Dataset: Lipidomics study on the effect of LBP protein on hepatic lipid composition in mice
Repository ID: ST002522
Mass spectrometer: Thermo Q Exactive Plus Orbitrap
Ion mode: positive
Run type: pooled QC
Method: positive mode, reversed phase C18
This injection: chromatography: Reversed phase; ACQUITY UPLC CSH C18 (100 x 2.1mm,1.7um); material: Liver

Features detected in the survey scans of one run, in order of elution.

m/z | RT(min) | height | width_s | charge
940.8299 | 18.82 | 9.0e5 | 22 | -
1185.1425 | 18.84 | 1.5e6 | 6 | 1
1237.1752 | 18.84 | 1.4e6 | 5 | 1
391.2834 | 18.88 | 9.1e5 | 175 | -
1481.3511 | 18.90 | 2.0e6 | 5 | 1
1547.3968 | 18.95 | 1.8e6 | 5 | 1
1365.2884 | 18.95 | 1.6e6 | 7 | 1
1391.3034 | 18.95 | 1.0e6 | 8 | 1
1457.3513 | 18.97 | 1.3e7 | 5 | 1
1573.4139 | 18.97 | 5.6e6 | 5 | 1
1431.3347 | 18.97 | 1.1e6 | 5 | -
1523.3979 | 18.99 | 2.5e6 | 9 | 1
282.2785 | 19.04 | 1.2e6 | 183 | -
1549.4130 | 19.06 | 5.8e6 | 5 | 1
1459.3661 | 19.10 | 6.7e6 | 5 | 1
1615.4609 | 19.10 | 1.4e6 | 5 | 1
1433.3515 | 19.12 | 8.2e6 | 5 | 1
948.8919 | 19.12 | 5.7e6 | 143 | -
1641.4762 | 19.12 | 3.4e6 | 5 | 1
1499.3985 | 19.12 | 3.3e6 | 5 | 1
1553.4338 | 19.12 | 9.0e5 | 9 | 1
1591.4616 | 19.17 | 1.8e6 | 7 | 1
1617.4757 | 19.21 | 4.2e6 | 7 | 1
612.5554 | 19.21 | 1.2e6 | 176 | -
1462.3854 | 19.23 | 1.6e6 | 5 | -
1710.5425 | 19.26 | 8.4e5 | 5 | -
1568.4640 | 19.28 | 2.9e6 | 5 | 1
947.8799 | 19.28 | 2.9e6 | 145 | -
1567.4602 | 19.28 | 1.9e6 | 5 | -
1595.4914 | 19.41 | 1.4e7 | 5 | 1
1530.4480 | 19.41 | 3.8e6 | 5 | 1
1569.4764 | 19.43 | 1.1e7 | 5 | 1
1661.5387 | 19.43 | 5.0e6 | 5 | 1
1598.5109 | 19.59 | 2.7e6 | 7 | 1
1663.5540 | 19.59 | 2.4e6 | 7 | 1
1637.5386 | 19.61 | 2.1e6 | 5 | 1
920.8603 | 19.90 | 3.1e6 | 148 | 1
834.6000 | 19.96 | 1.4e6 | 5 | 1
922.8672 | 20.09 | 9.4e5 | 136 | -
904.7476 | 20.15 | 1.1e6 | 8 | -
861.7750 | 20.15 | 9.6e5 | 9 | -
883.7694 | 20.39 | 5.1e6 | 64 | 1
881.7536 | 20.39 | 3.9e6 | 71 | -
899.7419 | 20.42 | 1.8e6 | 17 | 1
882.7582 | 20.46 | 2.4e6 | 71 | -
1467.0043 | 20.46 | 1.0e6 | 19 | 1
758.5682 | 20.48 | 6.3e6 | 5 | -
786.5991 | 20.48 | 2.5e6 | 7 | 1
811.6023 | 20.48 | 1.1e6 | 7 | 1
784.5810 | 20.48 | 1.1e6 | 7 | 1
761.5863 | 20.48 | 9.8e5 | 5 | 1
808.5797 | 20.48 | 8.9e5 | 7 | 1
232.1151 | 20.50 | 1.2e6 | 27 | 1
758.5685 | 20.62 | 7.3e6 | 5 | 1
782.5684 | 20.62 | 4.6e6 | 5 | 1
760.5829 | 20.62 | 3.6e6 | 5 | 1
810.5996 | 20.62 | 3.6e6 | 5 | 1
786.5995 | 20.62 | 3.5e6 | 5 | 1
871.7575 | 20.62 | 3.5e6 | 5 | -
946.7834 | 20.62 | 2.9e6 | 5 | -
768.5524 | 20.62 | 2.0e6 | 5 | 1
834.5999 | 20.62 | 1.6e6 | 5 | 1
764.5218 | 20.62 | 1.5e6 | 5 | 1
944.7679 | 20.62 | 1.5e6 | 5 | -
792.5525 | 20.62 | 1.2e6 | 7 | 1
808.5807 | 20.62 | 1.2e6 | 5 | 1
918.7517 | 20.62 | 1.1e6 | 5 | -
972.7994 | 20.62 | 8.8e5 | 5 | -
932.7847 | 20.62 | 8.6e5 | 5 | 1
226.9511 | 20.68 | 1.0e6 | 19 | -
895.7119 | 20.78 | 4.5e6 | 23 | -
877.7282 | 20.78 | 3.4e6 | 12 | 1
851.7126 | 20.78 | 9.8e5 | 11 | -
957.8661 | 20.78 | 9.3e5 | 12 | -
904.8276 | 20.80 | 1.2e7 | 21 | -
879.7389 | 20.80 | 5.0e6 | 20 | 1
931.8489 | 20.80 | 3.0e6 | 11 | 1
853.7240 | 20.80 | 2.0e6 | 15 | 1
901.7284 | 20.80 | 1.6e6 | 11 | -
927.7394 | 20.80 | 1.2e6 | 12 | -
922.7823 | 20.87 | 1.4e7 | 5 | 1
850.7825 | 20.87 | 1.3e7 | 11 | 1
924.7977 | 20.87 | 1.2e7 | 11 | 1
846.7530 | 20.87 | 1.1e7 | 9 | 1
920.7677 | 20.87 | 1.0e7 | 5 | 1
870.7527 | 20.87 | 8.9e6 | 5 | 1
926.8134 | 20.87 | 8.8e6 | 11 | 1
928.8291 | 20.87 | 7.4e6 | 19 | 1
905.8324 | 20.87 | 6.7e6 | 20 | -
764.5211 | 20.87 | 6.1e6 | 5 | 1
948.7986 | 20.87 | 5.7e6 | 9 | 1
946.7828 | 20.87 | 5.0e6 | 5 | 1
894.7528 | 20.87 | 4.6e6 | 5 | 1
950.8134 | 20.87 | 4.6e6 | 11 | 1
844.7374 | 20.87 | 4.0e6 | 5 | 1
835.6027 | 20.87 | 3.7e6 | 6 | -
792.5520 | 20.87 | 3.7e6 | 5 | 1
820.7374 | 20.87 | 3.4e6 | 9 | 1
893.6966 | 20.87 | 3.1e6 | 21 | -
952.8283 | 20.87 | 2.8e6 | 11 | 1
